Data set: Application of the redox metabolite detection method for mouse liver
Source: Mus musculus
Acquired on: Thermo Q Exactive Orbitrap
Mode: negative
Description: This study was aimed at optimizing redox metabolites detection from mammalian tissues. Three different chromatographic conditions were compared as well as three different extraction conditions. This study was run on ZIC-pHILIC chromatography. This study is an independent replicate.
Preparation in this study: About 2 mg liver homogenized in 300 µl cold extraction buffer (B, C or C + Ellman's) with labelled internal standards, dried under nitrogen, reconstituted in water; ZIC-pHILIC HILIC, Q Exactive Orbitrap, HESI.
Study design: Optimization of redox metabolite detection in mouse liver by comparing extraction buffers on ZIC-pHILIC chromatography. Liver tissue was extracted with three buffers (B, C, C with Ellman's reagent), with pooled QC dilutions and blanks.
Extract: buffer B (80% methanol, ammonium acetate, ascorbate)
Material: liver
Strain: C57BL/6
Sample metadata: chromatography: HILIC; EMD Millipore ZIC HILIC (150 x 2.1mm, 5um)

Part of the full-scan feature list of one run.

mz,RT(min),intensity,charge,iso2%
170.999,9.92,2.5e5,-,-
171.006,9.94,4.2e7,1,1
343.020,9.94,1.5e7,1,3
91.022,9.94,9.0e5,1,-
401.026,9.94,8.5e5,1,4
78.959,9.94,8.5e5,-,-
192.988,9.94,7.2e5,-,-
365.002,9.94,4.6e5,1,-
134.047,9.94,4.0e5,1,-
537.016,9.94,3.1e5,1,7
515.034,9.94,2.8e5,1,-
366.966,9.94,2.3e5,1,-
143.108,9.97,7.0e5,-,-
394.965,9.97,2.4e5,1,-
229.012,9.99,2.4e6,-,-
211.001,9.99,2.0e5,-,-
598.037,9.99,2.0e5,1,-
426.023,10.03,4.8e6,1,-
495.042,10.05,2.0e6,1,4
363.034,10.05,9.1e5,1,-
381.044,10.05,2.7e5,-,-
117.019,10.06,8.8e6,1,1
147.030,10.06,1.4e6,1,-
91.022,10.06,8.8e5,-,-
73.029,10.06,4.1e5,1,-
99.009,10.06,2.4e5,-,-
323.029,10.10,7.3e6,1,2
129.019,10.10,6.6e5,1,-
341.005,10.10,3.2e5,1,-
606.075,10.12,5.3e6,1,5
647.067,10.12,3.8e5,1,5
515.056,10.12,3.2e5,1,-
345.011,10.12,2.8e5,1,-
280.023,10.12,2.3e5,1,-
302.534,10.14,1.3e6,2,-
493.027,10.14,3.8e5,1,-
203.068,10.14,3.4e5,-,-
185.057,10.14,2.2e5,-,-
191.020,10.17,9.0e5,1,-
487.101,10.17,6.6e5,1,4
168.991,10.17,4.3e5,-,-
361.018,10.17,3.3e5,1,-
428.027,10.17,3.2e5,-,-
628.059,10.17,2.9e5,-,-
357.104,10.17,2.5e5,1,-
90.971,10.32,2.2e5,-,-
195.051,10.36,2.3e6,1,-
286.060,10.36,1.5e6,1,4
175.025,10.36,1.2e6,1,-
135.971,10.36,8.0e5,-,-
124.007,10.36,4.6e5,-,-
340.126,10.36,4.2e5,1,-
100.986,10.36,2.0e5,-,-
347.040,10.39,3.1e6,1,2
369.022,10.39,3.4e5,1,-
172.958,10.39,3.0e5,-,-
173.016,10.43,2.0e5,-,-
275.125,10.45,4.3e5,1,-
193.035,10.46,1.7e6,1,-
105.019,10.50,1.6e6,-,-
89.024,10.50,8.1e5,-,-
91.022,10.54,8.5e5,-,-
96.970,10.57,4.9e6,-,-
140.012,10.57,8.5e5,1,-
177.004,10.57,2.6e5,-,-
133.014,10.61,1.1e7,1,1
115.004,10.61,1.1e6,1,-
322.045,10.61,2.9e5,-,-
174.947,10.61,2.2e5,-,-
259.022,10.65,3.5e6,1,2
194.947,10.65,1.2e6,-,-
176.936,10.65,9.3e5,-,-
135.971,10.65,7.3e5,-,-
357.000,10.65,5.8e5,1,4
286.060,10.65,5.0e5,-,-
216.929,10.65,4.6e5,-,-
314.906,10.65,4.3e5,-,-
355.089,10.65,3.9e5,1,-
115.076,10.65,3.4e5,-,-
254.913,10.65,2.6e5,-,-
333.060,10.67,7.7e5,1,3
629.137,10.76,2.4e5,1,6
152.986,10.83,2.6e5,-,-
387.011,10.83,2.4e5,1,-
289.033,10.85,3.2e6,1,2
445.054,10.87,7.5e5,1,3
179.056,10.87,5.6e5,1,-
497.055,10.87,2.0e5,1,-
423.023,10.89,1.1e6,1,4
422.027,10.89,3.0e5,-,-
135.030,10.90,8.3e6,1,1
207.015,10.90,2.0e6,1,2
78.959,10.94,3.2e5,-,-
505.989,10.94,2.6e5,1,-
565.049,10.98,3.2e6,1,5
143.108,10.98,6.7e5,-,-
282.020,10.98,5.8e5,1,-
105.019,10.98,5.5e5,-,-
91.022,11.01,8.3e5,-,-
176.020,11.01,2.2e5,-,-
587.031,11.01,1.9e5,1,-
384.033,11.12,2.4e5,1,-
362.051,11.16,3.5e6,1,2
558.066,11.16,3.4e5,1,5
180.522,11.16,3.1e5,2,-
309.507,11.21,3.1e5,1,-
742.072,11.23,4.4e5,1,-
519.052,11.25,3.1e5,1,7
357.000,11.25,2.3e5,1,-
259.022,11.27,6.3e6,1,2
135.971,11.30,6.7e5,-,-
115.076,11.34,3.5e5,-,-
425.081,11.34,2.8e5,1,7
289.068,11.34,2.2e5,1,-
268.050,11.38,1.9e5,-,-
195.051,11.45,3.3e5,-,-
535.084,11.45,2.3e5,2,-
175.025,11.45,2.3e5,-,-
146.046,11.49,4.0e5,1,-
94.981,11.52,2.2e6,-,-
172.958,11.60,4.4e5,-,-
254.982,11.71,5.9e5,1,-
655.111,11.76,2.0e5,-,-
634.133,11.78,2.1e5,-,-
611.147,11.82,8.4e6,1,9
305.069,11.82,3.9e6,2,-
351.057,11.82,1.7e6,1,3
633.129,11.84,7.5e5,-,-
306.067,11.84,2.9e5,2,-
89.024,11.85,6.0e5,-,-
709.116,11.85,4.6e5,1,17
731.098,11.85,2.3e5,1,13
96.960,11.89,1.1e6,-,-
118.942,11.89,2.3e5,-,-
191.020,11.96,1.6e6,1,-
89.025,11.96,6.0e5,-,-
175.025,12.03,2.3e5,1,-
90.971,12.07,2.4e5,-,-
135.971,12.14,5.7e5,-,-
115.077,12.18,3.0e5,-,-
197.987,12.22,5.0e5,1,5
100.986,12.29,2.0e5,-,-
89.024,12.33,5.3e5,-,-
156.943,12.44,2.1e5,-,-
135.971,12.47,4.9e5,-,-
115.076,12.47,3.0e5,-,-
115.076,12.69,3.1e5,-,-
100.986,12.69,2.0e5,-,-
131.083,12.84,5.0e5,-,-
135.971,12.84,4.7e5,-,-
154.948,12.95,2.0e5,-,-
172.958,12.98,6.0e5,-,-
89.025,13.09,5.0e5,-,-
135.971,13.09,4.6e5,-,-
100.986,13.09,2.0e5,-,-
121.030,13.13,3.3e5,-,-
115.076,13.28,2.8e5,-,-
89.024,13.31,5.0e5,-,-
135.971,13.42,4.6e5,-,-
115.076,13.46,3.1e5,-,-
135.971,13.57,5.9e5,-,-
135.030,13.57,4.5e5,-,-
175.025,13.57,2.4e5,-,-
124.007,13.57,2.1e5,-,-
115.076,13.86,3.1e5,-,-
145.098,13.86,2.1e5,-,-
94.981,13.93,1.9e6,-,-
94.981,14.06,1.9e6,-,-
89.024,14.06,5.3e5,-,-
135.971,14.06,5.0e5,-,-
195.051,14.06,1.9e5,-,-
145.098,14.13,8.6e5,-,-
121.030,14.16,2.8e5,1,-
91.022,14.21,8.3e5,-,-
143.108,14.21,6.2e5,-,-
89.024,14.21,5.1e5,1,-
115.076,14.21,3.2e5,-,-
121.029,14.23,2.9e5,-,-
90.971,14.28,2.5e5,-,-
115.076,14.31,3.2e5,-,-
89.024,14.48,4.7e5,-,-
115.076,14.48,2.9e5,-,-
121.030,14.53,2.8e5,-,-
100.986,14.53,2.2e5,-,-
135.030,14.56,9.8e5,1,-
135.971,14.56,6.4e5,-,-
195.051,14.56,6.1e5,-,-
175.025,14.56,4.3e5,-,-
124.007,14.56,4.0e5,-,-
286.060,14.56,3.5e5,-,-
89.024,14.73,4.5e5,-,-
135.971,14.94,4.3e5,-,-
89.024,15.01,4.3e5,-,-
115.076,15.01,2.9e5,-,-
135.971,15.04,3.7e5,-,-
121.029,15.06,2.7e5,-,-
90.971,15.14,2.6e5,-,-
135.971,15.16,4.1e5,-,-
115.076,15.19,2.9e5,-,-
89.024,15.21,4.4e5,-,-
222.915,15.29,2.3e5,-,-
90.971,15.31,2.8e5,-,-
156.943,15.31,2.7e5,-,-
89.024,15.39,4.9e5,1,-
121.030,15.41,2.7e5,-,-
135.030,15.77,1.1e6,-,-
195.051,15.77,7.7e5,-,-
286.060,15.77,6.1e5,-,-
135.971,15.77,5.7e5,-,-
175.025,15.77,4.8e5,-,-
124.007,15.77,3.3e5,-,-
340.125,15.77,2.1e5,-,-
91.022,15.82,7.9e5,-,-
135.030,15.89,6.6e5,-,-
195.051,15.89,5.5e5,-,-
286.060,15.89,4.5e5,-,-
135.971,15.89,4.4e5,-,-
124.007,15.89,2.3e5,-,-
121.030,15.99,2.8e5,-,-
89.024,16.02,4.5e5,-,-
135.971,16.07,4.6e5,-,-
89.024,16.12,4.5e5,-,-
115.076,16.14,2.9e5,-,-
286.060,16.17,2.0e5,-,-
90.971,16.19,2.6e5,-,-
156.943,16.19,2.6e5,-,-
121.030,16.22,2.7e5,-,-
89.024,16.24,4.4e5,-,-
135.030,16.27,7.4e5,1,-
195.051,16.27,5.7e5,1,-
135.971,16.27,4.4e5,-,-
286.060,16.27,4.0e5,-,-
175.025,16.27,3.8e5,-,-
124.007,16.27,2.7e5,-,-
89.024,16.44,4.2e5,1,-
135.971,16.47,3.7e5,-,-
286.060,16.57,2.3e5,-,-
89.024,16.62,4.6e5,-,-
91.022,16.65,7.9e5,-,-
94.993,16.70,2.5e5,-,-
115.076,16.72,3.0e5,-,-
121.030,16.72,2.8e5,-,-
90.971,16.77,2.5e5,-,-
172.958,16.80,3.5e5,-,-
135.030,16.90,6.1e5,1,-
195.051,16.90,4.9e5,-,-
286.061,16.90,3.9e5,1,-
175.025,16.90,3.6e5,-,-
197.987,16.90,2.7e5,1,-
135.971,16.92,4.4e5,-,-
116.929,16.92,2.1e5,-,-
91.022,16.97,7.5e5,-,-
121.030,17.00,2.9e5,-,-
195.051,17.05,2.0e5,-,-
94.981,17.15,1.6e6,-,-
116.929,17.15,4.1e5,-,-
115.077,17.22,2.9e5,-,-
90.971,17.22,2.6e5,-,-
89.024,17.25,4.3e5,-,-
94.993,17.45,2.9e5,-,-
121.030,17.45,2.5e5,-,-
89.025,17.50,4.5e5,-,-
116.929,17.55,4.9e5,-,-
194.906,17.58,6.0e5,-,-
135.971,17.63,3.9e5,-,-
394.966,17.63,2.2e5,1,-
91.022,17.75,6.6e5,-,-
89.024,17.78,3.8e5,-,-
90.971,17.88,2.3e5,-,-
89.024,18.00,4.0e5,-,-
121.030,18.03,2.9e5,-,-
89.024,18.10,3.7e5,-,-
94.993,18.15,3.3e5,-,-
115.076,18.18,2.9e5,-,-
121.030,18.18,2.4e5,-,-
91.022,18.20,7.3e5,-,-
89.024,18.28,3.9e5,-,-
135.971,18.33,3.4e5,-,-
94.993,18.51,3.4e5,-,-
100.986,18.63,2.0e5,-,-
135.971,18.66,3.1e5,-,-
121.030,18.71,2.6e5,-,-
91.022,18.73,6.9e5,-,-
394.965,18.78,4.3e5,-,-
94.993,18.83,3.4e5,-,-
100.986,18.83,2.5e5,-,-
394.966,18.88,3.7e5,1,-
135.971,18.88,3.2e5,-,-
116.929,18.91,3.9e5,-,-
394.966,19.00,4.3e5,1,10
394.966,19.10,2.0e5,1,7
100.986,19.16,3.3e5,-,-
94.993,19.19,3.5e5,-,-
394.966,19.26,2.9e5,1,-
115.077,19.29,2.9e5,-,-
135.971,19.31,2.3e5,-,-
100.986,19.34,6.1e5,-,-
140.978,19.34,2.6e5,-,-
394.966,19.44,2.1e5,-,-
135.971,19.49,2.8e5,-,-
116.929,19.51,2.5e5,-,-
89.025,19.54,3.9e5,-,-
367.882,19.64,4.5e5,1,-
89.024,19.64,4.2e5,-,-
347.886,19.66,5.0e5,-,-
228.932,19.74,1.3e6,-,-
94.993,19.74,3.4e5,-,-
506.832,19.74,3.2e5,-,-
824.730,19.74,2.7e5,-,-
440.861,19.76,4.7e5,-,-
400.868,19.76,1.2e6,1,2
334.896,19.76,8.8e5,-,-
162.960,19.76,8.6e5,-,-
188.939,19.76,5.8e5,-,-
140.978,19.76,5.4e5,-,-
206.950,19.76,4.5e5,-,-
612.799,19.76,4.1e5,-,-
89.024,19.76,4.1e5,-,-
312.914,19.76,2.8e5,-,-
184.968,19.76,2.3e5,-,-
268.924,19.76,2.0e5,-,-
100.986,19.79,1.4e6,-,-
294.904,19.79,5.4e5,-,-
546.825,19.79,2.5e5,-,-
122.968,19.81,5.5e5,-,-
115.076,19.84,2.9e5,-,-
121.030,19.86,2.6e5,-,-
310.878,20.02,2.9e5,1,9
416.842,20.02,2.7e5,1,7
350.871,20.04,2.4e5,-,-
244.906,20.07,3.7e5,-,-
91.022,20.09,6.4e5,-,-
204.913,20.09,5.1e5,-,-
89.024,20.12,3.7e5,-,-
160.950,20.12,3.2e5,-,-
260.880,20.12,3.0e5,-,-
326.852,20.12,2.2e5,-,-
72.970,20.14,4.7e5,-,-
94.993,20.17,3.0e5,-,-
138.942,20.17,2.6e5,-,-
342.826,20.17,2.3e5,-,-
91.022,20.29,6.7e5,1,-
414.766,20.29,1.9e5,-,-
95.986,20.34,2.7e5,-,-
394.966,20.47,2.0e5,1,-
292.828,20.52,4.6e5,1,-
89.024,20.52,3.3e5,-,-
238.859,20.54,3.3e5,-,-
116.960,20.62,4.4e6,1,8
72.970,20.62,1.1e6,-,-
236.861,20.64,1.5e6,-,-
198.905,20.64,4.0e5,-,-
336.818,20.64,2.2e5,-,-
139.976,20.64,2.1e5,-,-
374.774,20.67,3.6e5,1,38
160.950,20.69,1.2e6,-,-
154.916,20.69,4.1e5,-,-
95.986,20.72,3.7e5,-,-
135.971,20.72,2.2e5,-,-
89.024,20.74,3.5e5,-,-
94.993,20.87,3.0e5,-,-
